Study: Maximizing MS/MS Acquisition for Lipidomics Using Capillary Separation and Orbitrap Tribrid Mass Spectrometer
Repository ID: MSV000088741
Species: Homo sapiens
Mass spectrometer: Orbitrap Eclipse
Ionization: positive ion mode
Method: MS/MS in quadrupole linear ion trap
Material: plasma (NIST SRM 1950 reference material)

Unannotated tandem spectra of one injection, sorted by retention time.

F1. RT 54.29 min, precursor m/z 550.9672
221.083 21
222.097 24
224.973 16
239.070 41
240.039 25
295.077 11
296.160 14
299.020 12
299.952 12
355.019 16
382.786 100
424.908 65
466.931 43
508.974 16

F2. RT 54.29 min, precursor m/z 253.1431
56.995 56
58.961 25
69.017 33
81.061 26
89.020 23
97.110 28
98.963 100
109.061 26
123.085 41
140.973 77
179.043 27
189.076 26
197.153 95
235.103 35

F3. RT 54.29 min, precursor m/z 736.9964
74.083 28
356.881 18
384.730 28
400.698 17
426.675 28
441.795 14
468.943 45
483.858 14
510.920 66
525.908 42
552.993 100
585.107 18
619.965 15
658.903 23

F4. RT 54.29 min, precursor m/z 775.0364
184.098 36
224.879 35
314.253 68
315.251 100
355.684 44
383.666 55
425.722 47
467.911 53
510.062 35
513.909 68
541.976 59
578.058 57
604.808 39
715.160 44

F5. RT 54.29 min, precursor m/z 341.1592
54.971 10
56.949 21
71.055 12
73.002 100
74.940 7
81.078 7
85.066 6
90.979 87
95.078 7
97.098 7
99.061 100
285.340 6
299.172 5
324.933 33

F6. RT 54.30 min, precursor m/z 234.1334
44.943 11
56.994 9
83.087 12
89.009 8
98.985 6
100.989 10
111.028 49
129.082 8
154.998 60
172.992 88
178.084 5
199.015 8
206.188 5
217.090 100

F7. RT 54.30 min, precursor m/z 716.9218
355.911 43
385.661 100
427.063 41
427.793 99
441.872 40
442.768 39
484.767 56
509.965 55
511.894 74
522.915 100
544.029 41
580.087 86
606.901 63
656.905 39

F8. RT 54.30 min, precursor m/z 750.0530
88.104 100
102.111 11
397.754 9
466.878 6
511.888 4
539.789 5
550.859 7
630.924 10

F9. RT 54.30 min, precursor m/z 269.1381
54.931 39
56.964 42
69.005 24
71.074 30
84.981 16
95.064 20
99.039 100
100.111 45
109.133 15
124.971 15
139.038 12
158.058 29
196.032 12
242.130 20

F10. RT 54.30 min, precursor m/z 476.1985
88.125 100
142.088 56
148.923 24
222.978 47
224.100 30
225.038 23
240.080 47
241.081 29
296.066 23
299.981 25
300.918 32
302.103 31
371.177 30
372.171 50

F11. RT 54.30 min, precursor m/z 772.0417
72.988 16
91.079 12
149.018 31
167.094 23
221.097 56
225.114 64
239.071 100
281.076 19
294.793 13
295.123 20
299.097 40
355.150 15
369.068 32
479.867 12

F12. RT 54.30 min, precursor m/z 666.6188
88.090 7
121.120 7
142.983 5
161.157 14
175.075 6
243.105 15
261.162 6
369.393 100
370.366 19
371.356 16
371.684 5
484.944 6
547.290 7
570.374 6

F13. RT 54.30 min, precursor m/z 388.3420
56.990 13
71.028 17
73.009 8
88.119 8
91.026 10
100.992 30
102.112 9
111.056 61
129.022 100
147.055 44
225.034 8
227.009 13
285.011 9
354.977 19

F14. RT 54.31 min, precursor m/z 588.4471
88.120 100
94.921 4
102.107 10
272.089 4
273.234 9
401.315 4
417.433 7
440.007 5
498.233 7
501.940 5
528.160 7
570.828 7

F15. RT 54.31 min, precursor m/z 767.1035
88.054 47
133.126 35
184.192 85
438.776 49
439.241 52
468.481 55
468.961 44
498.809 40
524.955 67
551.896 100
583.994 76
666.831 75
680.786 44
695.580 59

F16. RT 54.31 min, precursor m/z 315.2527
54.978 84
56.985 94
69.003 41
71.028 45
90.990 40
91.933 48
102.114 100
121.055 38
139.031 58
140.002 50
149.021 73
203.033 48
204.038 58
216.248 62

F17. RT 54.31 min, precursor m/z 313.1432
54.990 25
56.971 36
71.093 35
81.071 25
91.108 72
92.116 53
121.118 48
139.090 100
149.036 60
149.940 21
150.998 27
185.150 31
203.057 71
226.061 23

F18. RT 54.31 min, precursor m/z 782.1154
86.097 6
88.071 54
184.039 100
468.753 4
469.088 6
510.943 8
525.747 4
526.109 8
552.989 29
584.917 12

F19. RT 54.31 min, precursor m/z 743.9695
356.783 13
400.704 13
412.770 31
427.710 42
454.977 23
469.881 19
496.753 48
510.882 20
511.777 100
526.043 18
538.973 96
578.589 12
579.089 14
620.961 57

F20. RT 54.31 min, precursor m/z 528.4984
58.978 5
59.915 6
84.003 5
85.017 21
86.008 7
89.051 9
104.089 67
133.070 4
184.019 100
372.341 4
375.322 4
511.356 16

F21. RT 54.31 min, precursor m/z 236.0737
57.022 100
57.987 34
58.979 18
77.052 9
95.088 41
102.095 41
104.933 7
141.018 52
159.035 12
176.130 7
179.021 15
180.047 92
218.094 11
219.079 92

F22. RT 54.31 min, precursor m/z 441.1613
59.029 6
88.120 10
99.052 100
102.112 24
147.064 4
181.010 4
351.911 11
352.245 20
354.942 7
381.237 4
385.323 5

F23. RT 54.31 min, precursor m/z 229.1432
54.950 26
69.009 30
71.077 13
82.987 19
88.118 15
94.992 19
100.048 100
105.041 14
107.968 11
114.068 27
115.046 16
151.018 22
183.000 13
211.076 11

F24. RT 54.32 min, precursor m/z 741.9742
183.946 13
239.979 13
355.046 13
410.869 21
425.714 26
452.808 27
467.989 30
494.949 49
509.308 16
509.829 95
523.872 40
536.886 100
618.937 76
699.794 18

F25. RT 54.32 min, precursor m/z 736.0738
74.099 100
88.060 44
355.841 19
383.664 21
425.950 25
467.966 33
509.901 59
524.745 26
525.074 39
538.958 25
552.104 80
584.013 41
620.994 23
657.862 17

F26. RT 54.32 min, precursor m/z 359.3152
57.009 7
80.976 4
95.080 5
99.015 100
100.041 47
226.054 5
269.225 4
270.148 11
341.260 5

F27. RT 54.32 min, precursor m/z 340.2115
55.051 28
57.015 100
58.971 38
83.083 34
100.933 26
121.142 42
165.026 30
175.022 32
221.124 49
226.968 32
239.055 26
249.154 73
267.232 41
276.987 47

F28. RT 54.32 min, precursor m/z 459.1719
73.049 40
148.963 42
150.034 35
167.021 90
220.981 40
222.012 49
225.025 90
225.930 100
239.056 91
240.179 92
296.111 32
298.974 44
300.044 81
383.300 69

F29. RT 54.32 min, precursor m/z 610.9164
72.884 8
91.038 13
220.973 13
239.038 23
284.999 7
299.000 8
300.048 11
354.995 63
356.014 100
370.957 10
373.969 15
415.108 8
420.028 19
511.206 7

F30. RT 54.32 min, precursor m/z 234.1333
57.025 95
95.021 6
101.081 6
123.087 6
135.011 4
179.129 100
217.171 5

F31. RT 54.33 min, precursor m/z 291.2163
56.913 74
58.952 29
85.059 13
95.086 14
104.978 30
121.025 100
122.978 16
149.057 13
195.248 12
197.043 52
203.022 13
207.060 16
227.029 11
273.227 12

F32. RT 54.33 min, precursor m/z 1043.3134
356.892 34
384.700 64
398.843 21
425.762 22
426.670 36
427.004 37
468.745 33
469.081 43
483.896 27
510.836 45
525.750 24
552.941 100
584.926 22
699.038 26

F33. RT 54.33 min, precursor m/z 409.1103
56.935 18
88.125 12
100.857 12
102.108 30
197.056 8
228.942 76
270.975 100
352.904 24
353.295 16
354.774 17
355.652 11
381.050 27
383.214 9
390.918 9

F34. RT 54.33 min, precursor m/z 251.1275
57.004 13
58.924 100
94.998 10
99.025 23
120.058 7
149.050 29
152.887 6
190.979 5
195.062 4
233.096 7

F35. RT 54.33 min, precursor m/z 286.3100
54.912 28
56.991 100
68.983 15
71.008 33
85.101 22
97.092 29
109.007 12
111.089 44
144.033 10
144.868 12
161.009 11
241.159 14
243.029 11
243.991 34

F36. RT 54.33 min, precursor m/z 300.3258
56.975 100
62.051 16
69.009 43
71.038 35
85.028 44
94.977 16
107.007 24
113.883 17
133.143 31
140.054 21
240.132 17
258.124 22
281.985 37
283.195 27

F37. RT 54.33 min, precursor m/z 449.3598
71.046 75
72.921 47
73.971 29
88.108 100
91.002 55
149.058 64
151.093 32
180.059 36
283.200 30
284.888 75
295.828 32
338.179 32
354.977 70
356.840 30

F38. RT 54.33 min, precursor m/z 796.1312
184.090 41
384.676 17
426.760 20
468.804 10
483.749 14
510.931 32
524.893 8
525.859 39
552.867 100
554.143 9
557.995 10
584.171 10
584.984 68
586.143 9

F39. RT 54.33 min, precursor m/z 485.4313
58.939 100
284.183 5
356.679 8
357.793 6
373.807 12
374.228 5
384.996 4
402.062 5

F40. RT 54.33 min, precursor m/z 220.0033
77.008 13
95.092 87
96.035 81
105.138 13
115.040 12
132.885 13
140.859 22
141.983 28
158.976 31
159.970 30
164.121 17
177.956 100
202.140 17
204.970 20

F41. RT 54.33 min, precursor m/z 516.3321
60.043 9
85.098 11
88.081 100
89.072 45
103.117 5
119.020 39
121.062 6
135.094 6
198.091 5
327.046 8
355.097 14
355.423 10
415.104 7
456.127 8

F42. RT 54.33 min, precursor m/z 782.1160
86.075 5
88.041 26
184.103 100
185.140 7
512.914 4
554.945 10
586.985 9

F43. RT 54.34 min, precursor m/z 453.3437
56.963 13
88.078 24
100.020 21
102.077 74
209.103 56
209.937 36
226.162 35
275.326 11
326.141 16
335.834 14
336.310 28
343.287 14
411.069 12
435.159 100

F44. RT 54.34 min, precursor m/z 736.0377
88.017 29
425.782 26
467.932 40
483.105 15
509.829 41
510.185 24
524.926 34
539.020 15
551.902 100
552.363 14
583.855 19
620.834 16
657.672 14
658.218 18

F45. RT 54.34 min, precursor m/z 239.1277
56.998 26
58.907 11
72.941 50
81.019 11
89.057 30
91.116 62
92.980 9
95.073 16
97.091 8
102.137 31
104.970 31
109.091 9
125.073 8
221.061 100

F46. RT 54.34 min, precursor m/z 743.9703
184.116 87
286.149 37
414.806 59
429.675 39
456.863 77
471.762 73
498.809 60
513.793 66
527.935 26
539.866 23
540.810 98
580.829 32
622.827 100
704.024 27

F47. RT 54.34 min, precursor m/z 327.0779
91.016 12
98.958 12
102.088 7
221.174 66
224.973 34
226.991 6
238.199 4
239.062 100
244.109 5

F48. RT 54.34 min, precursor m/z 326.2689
56.989 20
58.949 66
71.048 10
82.964 5
85.023 8
88.050 13
89.120 11
99.951 6
117.035 13
121.018 17
164.915 11
183.056 15
241.990 100
308.161 8

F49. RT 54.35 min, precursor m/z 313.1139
54.915 47
56.936 6
81.107 28
91.105 100
92.041 67
99.108 7
149.029 46
149.962 33
225.147 54
226.083 7

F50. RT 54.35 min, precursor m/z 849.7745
109.026 14
183.952 39
313.899 14
549.588 41
550.469 55
552.440 47
575.512 31
575.849 20
576.538 100
578.494 46
604.755 15
727.924 19
782.640 14
807.907 17

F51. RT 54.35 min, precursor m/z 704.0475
184.042 100
184.940 54
384.727 93
398.699 42
413.315 33
426.854 30
441.703 56
468.949 70
483.789 52
510.874 77
525.902 61
538.066 30
552.993 53
658.109 32

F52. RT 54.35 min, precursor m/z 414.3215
59.926 19
74.019 6
88.074 14
102.138 100
103.106 5
111.140 4
302.269 4
308.276 14
356.741 6
358.873 7

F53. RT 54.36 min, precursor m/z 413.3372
56.939 59
58.965 39
71.014 96
84.989 44
88.023 61
101.103 49
111.032 49
122.989 40
128.952 55
249.257 35
267.232 41
277.293 100
357.777 32
358.087 41

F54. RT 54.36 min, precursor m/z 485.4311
59.001 50
59.945 100
88.044 51
102.942 10
357.880 6
358.326 6
358.767 4
374.845 9
448.856 5
458.246 4
469.438 4

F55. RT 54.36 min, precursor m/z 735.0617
73.973 34
88.016 36
382.830 63
397.849 31
424.708 33
425.059 33
442.717 24
466.825 55
509.000 60
523.900 66
537.683 28
550.742 69
551.052 100
555.998 49

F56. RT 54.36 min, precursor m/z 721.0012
88.060 100
356.801 10
398.656 7
412.791 6
428.275 5
430.731 10
446.888 7
466.870 9
468.084 6
499.291 8
514.717 6
526.955 7
604.962 8
636.449 15

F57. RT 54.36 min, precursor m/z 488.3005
74.031 100
88.099 20
109.067 4
119.067 14
125.970 5
127.043 6
284.138 7
327.241 27
341.206 7

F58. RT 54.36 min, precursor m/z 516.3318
91.071 8
109.064 9
119.030 11
166.947 8
221.091 65
224.916 75
225.237 19
238.948 100
295.125 17
378.167 7
430.094 12
457.096 9
457.494 7
500.377 7

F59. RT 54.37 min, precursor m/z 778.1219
87.991 18
102.041 57
428.925 48
443.670 21
470.786 48
485.830 15
486.751 18
512.942 100
516.809 41
544.855 44
581.016 41
593.868 15
608.057 43
718.036 85

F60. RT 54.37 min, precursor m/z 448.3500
56.984 12
70.981 26
73.034 22
85.015 19
91.040 12
99.130 12
148.965 100
149.946 50
344.346 10
359.828 17
360.345 16
360.999 34
361.901 55
362.258 10

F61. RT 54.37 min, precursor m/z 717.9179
88.049 39
184.004 55
356.708 47
384.788 42
386.819 79
426.900 44
428.710 87
470.877 91
495.830 53
510.905 44
512.970 87
516.891 50
523.753 100
593.861 40

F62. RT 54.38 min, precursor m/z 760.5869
86.077 4
184.044 100
185.006 23
186.115 14

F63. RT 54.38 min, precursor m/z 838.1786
183.948 58
299.092 14
356.775 12
427.101 13
441.994 14
468.804 12
507.820 19
510.881 34
525.901 40
552.934 100
553.307 42
557.676 14
585.102 22
698.184 11

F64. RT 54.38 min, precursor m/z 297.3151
54.934 21
56.926 29
68.965 12
71.003 13
72.988 31
81.106 11
83.105 14
91.095 27
93.108 10
97.035 18
225.006 43
226.021 17
226.997 100
229.020 16

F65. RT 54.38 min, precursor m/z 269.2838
56.958 10
69.086 11
70.970 4
81.065 9
82.990 8
85.088 8
97.051 8
99.018 100
269.287 9

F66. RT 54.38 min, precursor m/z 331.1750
54.993 10
57.026 12
70.995 14
83.084 18
89.123 7
91.017 18
95.091 11
98.972 100
149.017 11
176.983 9
222.019 9
229.133 10
270.916 12
313.142 8

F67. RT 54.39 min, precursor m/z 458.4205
74.006 24
88.066 100
103.137 8
127.062 45
153.077 7
166.032 6
181.120 15
197.058 7
199.163 10
202.983 11
307.916 7
308.258 16
315.124 6
359.359 6

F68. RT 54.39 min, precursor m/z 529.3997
88.107 4
102.130 100
104.131 14
184.061 29
529.396 20

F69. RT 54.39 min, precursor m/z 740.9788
184.071 55
185.065 24
186.128 18
409.715 19
423.829 19
466.818 34
467.370 14
493.952 27
508.663 31
509.082 20
510.981 17
522.925 26
535.896 100
618.047 18

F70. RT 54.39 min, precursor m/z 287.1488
54.931 27
56.972 17
63.002 22
68.966 54
70.963 14
81.046 14
95.120 31
98.991 100
109.098 15
111.019 72
149.141 23
160.995 16
268.927 16
269.231 13

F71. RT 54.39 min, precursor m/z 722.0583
88.052 100
102.130 7
183.978 4
426.852 4
485.281 4
489.476 4
512.117 7
542.802 4
586.043 5
587.614 5
603.699 10
606.929 6
663.316 6
705.331 5

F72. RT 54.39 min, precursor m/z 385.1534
72.999 19
91.080 21
149.049 23
221.151 25
223.034 29
225.022 62
226.127 16
227.072 100
239.003 19
240.099 13
241.016 52
297.054 14
300.948 20
358.715 56

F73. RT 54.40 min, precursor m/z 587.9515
355.439 34
355.850 100
371.008 52
386.665 37
397.906 34
412.904 28
438.870 27
439.878 70
454.769 26
471.758 50
481.969 25
513.799 29
514.124 31
556.097 35

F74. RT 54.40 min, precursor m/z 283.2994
54.985 12
88.123 38
142.072 100

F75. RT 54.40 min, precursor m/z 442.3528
60.018 16
70.938 4
88.066 100
99.029 39
99.988 19
352.844 5
372.778 6

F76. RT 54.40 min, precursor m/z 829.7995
102.105 8
183.994 47
341.384 5
523.505 30
570.501 100
571.079 8
624.825 8
645.983 5
646.463 10
770.971 6

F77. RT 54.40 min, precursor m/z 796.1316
74.068 6
102.101 100
103.072 10
183.884 11
471.209 9
514.053 9
518.217 6
528.673 6
572.528 8
588.058 14
592.062 6
679.291 7
692.881 5
721.127 9

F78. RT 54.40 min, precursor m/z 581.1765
196.948 14
198.036 12
354.037 27
380.932 13
381.985 45
396.793 17
411.103 14
412.087 42
423.817 100
427.005 9
465.674 19
466.076 33
507.882 32
549.868 20

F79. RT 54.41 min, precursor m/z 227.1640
55.021 100
73.033 21
83.061 50
100.128 5

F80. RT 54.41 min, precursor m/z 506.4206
88.074 100
89.084 25
102.139 9
123.018 89
125.106 5
366.208 4
379.067 6
410.933 6
457.890 7
461.502 5
489.292 8

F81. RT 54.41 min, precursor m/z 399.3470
57.015 22
88.056 100
101.043 9
111.010 11
128.959 15
198.823 6
199.156 14
249.171 21
267.052 23
277.116 26
300.129 9
356.688 48
359.067 11
372.844 49

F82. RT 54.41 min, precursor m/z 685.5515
102.130 7
225.082 9
238.885 7
243.162 6
286.112 6
355.092 17
355.919 9
356.315 7
358.865 14
359.287 6
360.127 14
429.016 11
430.051 16
570.603 100

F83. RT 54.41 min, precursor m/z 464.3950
72.997 13
74.077 16
88.049 6
149.040 9
167.045 6
171.136 12
225.055 7
341.991 8
343.027 23
358.986 16
360.033 26
360.952 100
431.153 40
447.048 6

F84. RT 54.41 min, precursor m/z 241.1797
54.954 50
56.949 100
68.974 80
83.030 79
95.027 25
97.007 33
102.126 38
105.014 29
108.917 29
111.101 37
121.063 30
123.104 25
181.009 29
223.184 71

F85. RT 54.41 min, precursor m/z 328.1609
56.994 6
73.055 8
88.117 5
91.015 8
99.030 12
102.064 6
221.092 75
225.160 34
239.016 100

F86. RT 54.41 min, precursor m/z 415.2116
73.085 10
91.104 8
102.113 11
118.986 100
344.908 26

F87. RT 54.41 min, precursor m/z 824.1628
87.993 13
184.103 17
426.835 14
469.014 16
484.114 9
510.266 10
511.008 9
525.619 12
525.990 8
552.605 12
552.943 100
553.642 8
584.943 45
696.945 9

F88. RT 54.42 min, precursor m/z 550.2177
227.055 5
241.067 4
356.807 27
384.832 100
426.826 57
468.889 34
510.864 16

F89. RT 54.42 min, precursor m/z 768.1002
74.096 38
88.056 25
184.096 82
384.935 23
399.824 28
427.020 21
510.689 23
511.015 46
552.902 100
553.270 34
562.118 21
584.719 23
627.537 26
652.945 22

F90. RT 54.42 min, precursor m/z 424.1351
56.948 14
88.094 13
99.036 100
132.957 6
211.262 7
240.941 7
351.913 7
353.352 19
353.870 39
355.897 15
367.432 6
371.736 8
381.734 20
382.137 6

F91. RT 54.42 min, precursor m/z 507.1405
88.081 43
123.011 97
124.017 36
141.960 10
263.072 10
354.016 16
367.942 10
381.368 31
381.837 100
412.020 28
423.757 89
465.924 32
479.660 14
490.269 15
